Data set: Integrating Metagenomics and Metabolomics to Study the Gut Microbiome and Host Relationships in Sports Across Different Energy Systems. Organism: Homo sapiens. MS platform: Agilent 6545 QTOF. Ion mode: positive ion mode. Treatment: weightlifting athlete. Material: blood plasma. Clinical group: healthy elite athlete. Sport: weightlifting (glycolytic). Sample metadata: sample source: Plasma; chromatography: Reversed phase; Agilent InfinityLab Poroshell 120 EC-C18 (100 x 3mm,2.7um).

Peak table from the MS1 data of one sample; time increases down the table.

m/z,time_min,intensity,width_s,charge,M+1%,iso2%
270.197,7.00,2.7e3,4,-,-,-
505.145,7.00,2.2e3,4,-,-,-
209.153,7.00,2.2e3,5,-,-,-
473.194,7.00,1.4e3,4,-,-,-
423.092,7.01,1.5e3,3,-,-,-
119.087,7.03,1.6e3,9,-,-,-
105.070,7.03,1.6e3,9,-,-,-
109.101,7.10,2.3e3,4,-,-,-
122.054,7.11,1.5e3,25,-,-,-
302.233,7.13,4.5e3,4,-,-,-
613.302,7.16,8.1e3,4,1,34,-
117.935,7.16,1.5e3,8,-,-,-
198.185,7.18,5.0e3,4,1,15,-
151.075,7.18,3.7e3,4,-,-,-
226.180,7.18,2.4e3,4,-,-,-
266.172,7.18,1.7e3,3,-,-,-
132.065,7.20,1.3e3,6,-,-,-
414.300,7.21,2.0e3,4,-,-,-
255.159,7.24,5.3e3,4,-,-,-
130.065,7.24,1.6e3,4,-,-,-
294.168,7.26,1.9e3,4,-,-,-
135.117,7.26,1.5e3,10,-,-,-
358.260,7.28,1.9e3,11,-,-,-
283.243,7.29,6.2e3,4,1,31,-
301.253,7.29,2.4e3,4,-,-,-
105.070,7.29,1.8e3,11,-,-,-
494.166,7.29,1.6e3,4,-,-,-
207.175,7.33,2.1e3,17,-,-,-
77.039,7.33,1.8e3,7,-,-,-
414.301,7.38,6.6e3,5,1,23,-
432.311,7.38,1.7e3,4,-,-,-
96.938,7.39,1.4e3,6,-,-,-
777.692,7.41,3.7e3,3,-,-,-
84.937,7.41,1.3e3,7,-,-,-
102.055,7.43,1.4e3,8,-,-,-
113.964,7.46,2.7e3,27,-,-,-
592.369,7.46,2.1e3,5,-,-,-
255.210,7.46,2.1e3,6,-,-,-
507.160,7.46,1.3e3,4,-,-,-
246.152,7.49,2.9e3,7,-,-,-
346.010,7.49,1.4e3,8,-,-,-
414.301,7.51,2.8e3,6,-,-,-
948.368,7.53,7.3e3,13,-,-,-
829.448,7.53,5.3e3,10,-,-,-
737.287,7.53,2.0e3,7,-,-,-
664.261,7.53,1.6e3,17,-,-,-
1073.413,7.53,1.3e3,14,-,-,-
947.796,7.54,5.6e3,8,1,57,-
512.268,7.54,3.7e3,5,1,49,-
805.188,7.54,3.6e3,8,-,-,-
919.781,7.54,3.1e3,10,-,-,-
948.654,7.54,2.7e3,18,-,-,-
804.937,7.54,2.7e3,18,2,48,-
919.496,7.54,2.3e3,6,1,27,-
829.318,7.54,2.3e3,8,-,-,-
316.249,7.54,1.7e3,4,-,-,-
663.863,7.54,1.7e3,12,-,-,-
829.753,7.54,1.6e3,10,-,-,-
1072.746,7.54,1.5e3,10,2,87,-
715.500,7.54,1.4e3,11,3,129,-
920.207,7.54,1.4e3,16,-,-,-
830.125,7.54,1.4e3,11,-,-,-
1072.579,7.54,1.3e3,6,3,218,-
165.055,7.54,1.2e3,12,-,-,-
257.227,7.56,7.8e3,3,-,-,-
948.513,7.56,6.9e3,13,-,-,-
737.511,7.56,6.0e3,12,3,125,-
830.201,7.56,5.0e3,7,-,-,-
737.957,7.56,4.9e3,13,-,-,-
737.400,7.56,3.9e3,13,1,28,-
919.637,7.56,3.1e3,8,-,-,-
663.964,7.56,3.0e3,8,-,-,-
805.062,7.56,2.9e3,9,-,-,-
919.924,7.56,2.5e3,15,-,-,-
804.687,7.56,1.8e3,11,1,28,-
829.886,7.56,1.7e3,9,-,-,-
283.241,7.56,1.7e3,5,-,-,-
947.652,7.56,1.6e3,13,2,62,-
121.101,7.56,1.5e3,11,-,-,-
948.281,7.56,1.5e3,15,-,-,-
948.140,7.56,1.5e3,12,-,-,-
715.723,7.56,1.4e3,12,-,-,-
568.244,7.57,5.1e3,4,1,46,-
738.069,7.57,3.7e3,8,-,-,-
804.809,7.57,3.3e3,12,-,-,-
830.326,7.57,3.2e3,7,-,-,-
664.164,7.57,3.1e3,7,-,-,-
715.612,7.57,2.6e3,6,-,-,-
607.253,7.57,2.2e3,4,1,49,-
663.764,7.57,1.8e3,5,-,-,-
117.935,7.57,1.5e3,11,-,-,-
737.734,7.59,8.7e3,11,-,-,-
299.140,7.59,6.5e3,5,-,-,-
584.263,7.59,5.1e3,4,-,-,-
285.124,7.59,3.3e3,4,-,-,-
920.067,7.59,3.2e3,9,-,-,-
664.064,7.59,3.0e3,10,-,-,-
583.254,7.59,2.9e3,3,-,-,-
830.010,7.59,1.7e3,6,-,-,-
638.183,7.59,1.7e3,4,-,-,-
830.449,7.59,1.6e3,10,-,-,-
675.166,7.59,1.6e3,4,-,-,-
637.176,7.59,1.5e3,4,-,-,-
920.351,7.59,1.3e3,6,-,-,-
804.930,7.61,2.1e3,9,2,64,-
1073.081,7.61,1.8e3,10,-,-,-
643.380,7.61,1.3e3,5,-,-,-
737.782,7.61,1.2e3,11,-,-,-
920.217,7.62,1.5e3,9,-,-,-
209.117,7.66,3.8e3,5,-,-,-
251.128,7.66,1.9e3,7,-,-,-
640.367,7.66,1.6e3,4,-,-,-
1073.071,7.66,1.3e3,8,-,-,-
466.317,7.67,2.2e3,5,-,-,-
412.285,7.69,4.6e3,4,-,-,-
430.296,7.69,2.9e3,4,-,-,-
266.249,7.69,2.0e3,3,-,-,-
1047.724,7.69,1.9e3,8,-,-,-
210.185,7.69,1.5e3,5,-,-,-
346.010,7.74,1.7e3,11,-,-,-
122.054,7.74,1.3e3,16,-,-,-
464.283,7.76,2.3e3,3,-,-,-
409.150,7.76,1.5e3,5,-,-,-
427.160,7.77,1.2e3,6,-,-,-
585.270,7.81,5.2e3,4,1,34,-
177.128,7.81,3.8e3,5,-,-,-
618.384,7.81,1.5e3,5,-,-,-
149.023,7.82,2.8e3,5,-,-,-
119.088,7.86,1.3e3,20,-,-,-
198.186,7.87,5.7e3,4,-,-,-
275.201,7.87,3.9e3,4,-,-,-
233.190,7.87,3.8e3,4,-,-,-
85.945,7.87,1.8e3,14,-,-,-
128.951,7.87,1.3e3,25,-,-,-
830.332,7.87,1.3e3,14,-,-,-
360.275,7.89,4.1e3,4,1,20,-
102.055,7.89,1.2e3,20,-,-,-
737.515,7.90,2.6e3,8,-,-,-
249.222,7.90,2.3e3,13,-,-,-
93.984,7.90,1.5e3,7,-,-,-
118.098,7.95,1.3e3,36,-,-,-
281.051,7.97,4.1e3,4,-,-,-
107.049,7.99,6.9e3,5,-,-,-
334.123,7.99,4.0e3,5,1,30,-
318.078,7.99,2.8e3,5,-,-,-
295.063,7.99,2.5e3,5,-,-,-
147.080,7.99,2.2e3,5,-,-,-
276.045,7.99,2.0e3,4,-,-,-
384.276,7.99,2.0e3,4,-,-,-
261.079,7.99,1.8e3,6,-,-,-
205.123,8.00,1.4e3,5,-,-,-
223.134,8.02,8.0e3,5,-,-,-
331.191,8.02,2.2e3,4,-,-,-
77.039,8.02,2.0e3,9,-,-,-
737.731,8.02,1.6e3,10,-,-,-
106.992,8.04,2.3e3,11,-,-,-
95.086,8.04,2.1e3,10,-,-,-
99.958,8.04,1.4e3,75,-,-,-
613.303,8.05,8.0e3,4,1,43,-
193.159,8.05,2.0e3,6,-,-,-
175.148,8.05,1.5e3,11,-,-,-
211.170,8.05,1.5e3,14,-,-,-
299.238,8.05,1.4e3,6,-,-,-
109.101,8.07,3.2e3,13,1,14,-
173.097,8.07,1.4e3,8,-,-,-
250.178,8.09,3.8e3,12,-,-,-
228.196,8.09,2.4e3,5,-,-,-
333.242,8.09,2.0e3,3,-,-,-
123.117,8.09,1.5e3,9,-,-,-
340.249,8.10,5.0e3,4,-,-,-
106.942,8.12,1.5e3,17,-,-,-
119.085,8.12,1.3e3,9,-,-,-
260.048,8.15,3.6e3,4,-,-,-
261.054,8.15,3.3e3,5,-,-,-
195.102,8.15,1.8e3,3,-,-,-
105.070,8.15,1.5e3,22,-,-,-
279.094,8.17,7.2e3,5,1,18,-
140.069,8.17,1.5e3,6,-,-,-
225.043,8.19,3.8e3,4,-,-,-
223.064,8.19,2.8e3,7,-,-,-
207.033,8.19,1.9e3,6,-,-,-
114.091,8.19,1.3e3,10,-,-,-
599.286,8.20,3.5e3,4,-,-,-
262.217,8.20,1.7e3,4,-,-,-
77.039,8.22,3.6e3,7,-,-,-
102.013,8.22,1.3e3,9,-,-,-
330.265,8.23,8.1e3,5,-,-,-
281.051,8.23,1.8e3,4,-,-,-
107.086,8.23,1.3e3,8,-,-,-
534.317,8.23,1.3e3,7,-,-,-
106.942,8.27,1.7e3,16,-,-,-
991.499,8.27,1.4e3,7,-,-,-
225.197,8.28,2.5e3,5,-,-,-
536.334,8.28,1.3e3,5,-,-,-
319.227,8.30,2.0e3,5,-,-,-
251.183,8.30,1.6e3,6,-,-,-
121.072,8.30,1.3e3,109,-,-,-
718.783,8.30,1.3e3,7,-,-,-
289.216,8.32,4.7e3,4,-,-,-
512.285,8.32,2.3e3,4,-,-,-
430.317,8.32,2.0e3,5,-,-,-
416.316,8.33,8.9e3,5,1,30,-
93.955,8.35,1.3e3,4,-,-,-
222.113,8.38,1.5e3,12,-,-,-
249.222,8.42,3.2e3,13,-,-,-
305.046,8.45,3.1e3,4,-,-,-
321.092,8.45,2.4e3,4,-,-,-
233.118,8.45,2.3e3,4,-,-,-
273.110,8.45,2.2e3,6,-,-,-
149.060,8.45,1.7e3,5,-,-,-
107.049,8.47,3.1e3,18,-,-,-
415.320,8.47,1.8e3,4,-,-,-
644.401,8.47,1.6e3,5,-,-,-
119.089,8.47,1.3e3,13,-,-,-
988.060,8.48,2.7e3,8,-,-,-
366.265,8.48,1.8e3,4,-,-,-
387.254,8.48,1.4e3,5,-,-,-
250.225,8.48,1.3e3,13,-,-,-
987.949,8.50,2.7e3,8,-,-,-
988.397,8.50,2.4e3,6,-,-,-
987.833,8.50,2.1e3,10,3,117,-
981.392,8.52,5.2e3,7,3,228,-
1079.304,8.52,3.6e3,6,2,70,-
883.556,8.52,3.3e3,7,2,62,-
1079.180,8.52,2.8e3,11,2,103,-
883.458,8.52,2.7e3,10,2,114,-
981.283,8.52,2.6e3,9,-,-,-
1079.929,8.52,2.1e3,5,-,-,-
988.281,8.52,1.9e3,11,-,-,-
959.935,8.52,1.4e3,7,-,-,-
981.504,8.53,8.0e3,7,3,150,-
1079.554,8.53,4.5e3,7,-,-,-
883.653,8.53,4.4e3,6,-,-,-
883.757,8.53,4.2e3,6,-,-,-
1079.428,8.53,3.6e3,7,-,-,-
883.857,8.53,3.3e3,6,-,-,-
106.086,8.53,1.9e3,7,-,-,-
982.110,8.53,1.5e3,6,-,-,-
982.280,8.55,3.3e3,15,-,-,-
959.494,8.55,2.7e3,9,-,-,-
959.605,8.55,2.4e3,8,-,-,-
959.824,8.55,2.1e3,6,-,-,-
1079.051,8.55,1.7e3,8,1,61,-
1063.545,8.55,1.7e3,12,-,-,-
959.383,8.55,1.6e3,8,3,102,-
987.725,8.55,1.6e3,7,-,-,-
887.755,8.56,3.9e3,7,-,-,-
887.453,8.56,3.7e3,11,2,65,-
1063.295,8.56,2.3e3,5,-,-,-
1063.421,8.56,2.3e3,8,-,-,-
1063.553,8.56,1.8e3,12,-,-,-
1063.173,8.56,1.7e3,4,2,103,-
1088.182,8.56,1.2e3,6,-,-,-
887.653,8.58,4.5e3,7,-,-,-
1093.485,8.58,3.8e3,8,3,215,-
887.554,8.58,2.9e3,10,2,56,-
887.853,8.58,2.8e3,10,-,-,-
992.160,8.58,1.8e3,7,-,-,-
986.682,8.58,1.6e3,6,-,-,-
889.455,8.58,1.3e3,13,-,-,-
1092.928,8.60,7.9e3,11,1,54,-
357.279,8.60,2.7e3,6,-,-,-
1093.113,8.60,2.5e3,8,2,97,-
986.337,8.60,2.4e3,9,2,126,-
972.220,8.60,2.3e3,6,-,-,-
980.550,8.60,2.0e3,12,-,-,-
874.747,8.60,1.8e3,10,-,-,-
963.603,8.60,1.8e3,8,-,-,-
1093.739,8.60,1.8e3,10,-,-,-
874.847,8.60,1.8e3,5,-,-,-
988.608,8.60,1.4e3,14,-,-,-
988.947,8.60,1.3e3,9,-,-,-
1057.542,8.60,1.2e3,7,-,-,-
881.652,8.61,8.2e3,8,2,147,-
416.214,8.61,6.9e3,8,1,25,-
971.720,8.61,6.7e3,6,3,116,-
985.720,8.61,5.6e3,9,3,282,-
971.608,8.61,4.9e3,9,3,132,-
81.938,8.61,4.6e3,30,-,-,-
982.386,8.61,3.9e3,10,-,-,-
971.490,8.61,3.9e3,10,3,174,-
881.553,8.61,3.3e3,8,1,85,-
982.610,8.61,3.3e3,9,-,-,-
1089.816,8.61,2.2e3,8,-,-,-
1096.049,8.61,2.2e3,11,-,-,-
944.469,8.61,2.0e3,7,-,-,-
875.054,8.61,1.9e3,9,-,-,-
130.050,8.61,1.8e3,7,-,-,-
972.118,8.61,1.7e3,9,-,-,-
1099.681,8.61,1.7e3,11,-,-,-
983.940,8.61,1.6e3,12,-,-,-
1090.925,8.61,1.5e3,21,-,-,-
991.497,8.61,1.3e3,6,-,-,-
386.290,8.63,5.0e3,4,-,-,-
1000.508,8.63,4.2e3,6,-,-,-
979.279,8.63,3.8e3,7,-,-,-
702.342,8.63,3.2e3,9,-,-,-
982.501,8.63,2.9e3,9,1,30,56
887.348,8.63,2.6e3,13,-,-,-
1050.035,8.63,2.6e3,8,2,83,-
869.545,8.63,2.5e3,14,-,-,-
968.278,8.63,2.4e3,8,3,94,-
984.050,8.63,2.4e3,8,3,120,-
1083.929,8.63,2.2e3,13,-,-,-
985.884,8.63,2.1e3,9,-,-,-
1080.557,8.63,2.1e3,5,2,83,-
984.262,8.63,2.1e3,10,1,78,-
147.077,8.63,2.1e3,7,-,-,-
1050.287,8.63,2.0e3,12,-,-,-
1080.801,8.63,1.9e3,9,-,-,-
1080.675,8.63,1.8e3,16,-,-,-
248.124,8.63,1.8e3,9,-,-,-
1099.550,8.63,1.8e3,14,-,-,-
801.869,8.63,1.7e3,10,-,-,-
1000.258,8.63,1.7e3,12,-,-,-
977.828,8.63,1.5e3,8,-,-,-
983.831,8.63,1.5e3,11,3,152,-
1095.930,8.63,1.5e3,11,-,-,-
1083.549,8.63,1.4e3,8,2,156,-
988.496,8.63,1.4e3,7,-,-,-
884.149,8.63,1.4e3,7,-,-,-
1053.833,8.63,1.4e3,8,-,-,-
977.721,8.63,1.3e3,10,3,93,-
1053.683,8.63,1.3e3,8,-,-,-
882.356,8.65,6.8e3,6,-,-,-
1089.307,8.65,5.4e3,8,-,-,-
869.447,8.65,5.0e3,7,-,-,-
1092.671,8.65,3.8e3,8,-,-,-
882.454,8.65,3.6e3,9,-,-,-
1089.054,8.65,3.5e3,10,2,107,-
1014.521,8.65,3.4e3,6,-,-,-
1014.398,8.65,3.1e3,7,-,-,-
868.846,8.65,2.7e3,6,2,122,-
971.370,8.65,2.7e3,7,2,89,-
1000.734,8.65,2.5e3,7,-,-,-
1014.272,8.65,2.5e3,7,2,93,-
985.488,8.65,2.4e3,7,-,-,-
1000.838,8.65,2.3e3,6,-,-,-
982.720,8.65,1.9e3,11,1,82,-
1000.129,8.65,1.8e3,7,2,149,-
887.250,8.65,1.8e3,10,-,-,-
1080.424,8.65,1.7e3,15,2,115,-
801.960,8.65,1.7e3,5,-,-,-
815.425,8.65,1.6e3,14,-,-,-
963.935,8.65,1.6e3,6,-,-,-
997.728,8.65,1.5e3,12,-,-,-
643.791,8.65,1.4e3,10,-,-,-
874.947,8.65,1.4e3,8,-,-,-
1000.176,8.65,1.3e3,11,-,-,-
968.051,8.65,1.2e3,18,3,199,-
869.047,8.66,7.7e3,6,-,-,-
965.161,8.66,6.3e3,10,2,81,-
869.248,8.66,5.3e3,8,-,-,-
1092.799,8.66,4.9e3,11,-,-,-
585.270,8.66,4.3e3,5,1,33,-
985.606,8.66,4.1e3,9,-,-,-
965.884,8.66,4.0e3,8,-,-,-
1088.930,8.66,3.7e3,9,2,130,-
965.998,8.66,3.6e3,6,-,-,-
1000.393,8.66,2.9e3,8,-,-,-
966.106,8.66,2.8e3,7,-,-,-
1088.800,8.66,2.5e3,10,-,-,-
1083.804,8.66,2.1e3,10,2,72,-
1014.646,8.66,2.1e3,14,-,-,-
1049.909,8.66,2.1e3,6,2,117,-
1091.055,8.66,1.7e3,12,2,68,-
868.746,8.66,1.6e3,6,-,-,-
967.827,8.66,1.6e3,11,3,187,-
963.829,8.66,1.6e3,8,-,-,-
1050.665,8.66,1.5e3,10,-,-,-
963.714,8.66,1.5e3,7,-,-,-
884.348,8.66,1.4e3,5,-,-,-
1073.474,8.66,1.4e3,5,-,-,-
1034.154,8.66,1.3e3,6,-,-,-
869.147,8.68,7.6e3,8,-,-,-
980.002,8.68,7.4e3,11,-,-,-
980.225,8.68,6.0e3,7,-,-,-
965.774,8.68,5.2e3,8,2,86,-
965.546,8.68,4.9e3,9,-,-,-
980.336,8.68,4.0e3,11,-,-,-
1085.555,8.68,4.0e3,9,-,-,-
1050.159,8.68,3.1e3,8,-,-,-
980.451,8.68,2.9e3,12,-,-,-
971.266,8.68,2.5e3,5,-,-,-
1083.675,8.68,2.1e3,9,-,-,-
1088.678,8.68,2.1e3,9,2,179,-
1071.167,8.68,1.8e3,9,-,-,-
953.364,8.68,1.5e3,4,-,-,-
1096.424,8.68,1.4e3,14,-,-,-
980.113,8.70,6.9e3,8,-,-,-
1086.609,8.70,6.7e3,12,-,-,-
1073.925,8.70,4.8e3,8,-,-,-
868.947,8.70,4.2e3,9,-,-,-
106.086,8.70,3.7e3,3,-,-,-
954.268,8.70,3.5e3,9,-,-,-
1092.544,8.70,3.2e3,10,-,-,-
954.158,8.70,2.5e3,9,3,163,-
984.134,8.70,1.9e3,8,-,-,-
1080.546,8.70,1.8e3,11,-,-,-
1073.859,8.70,1.8e3,6,-,-,-
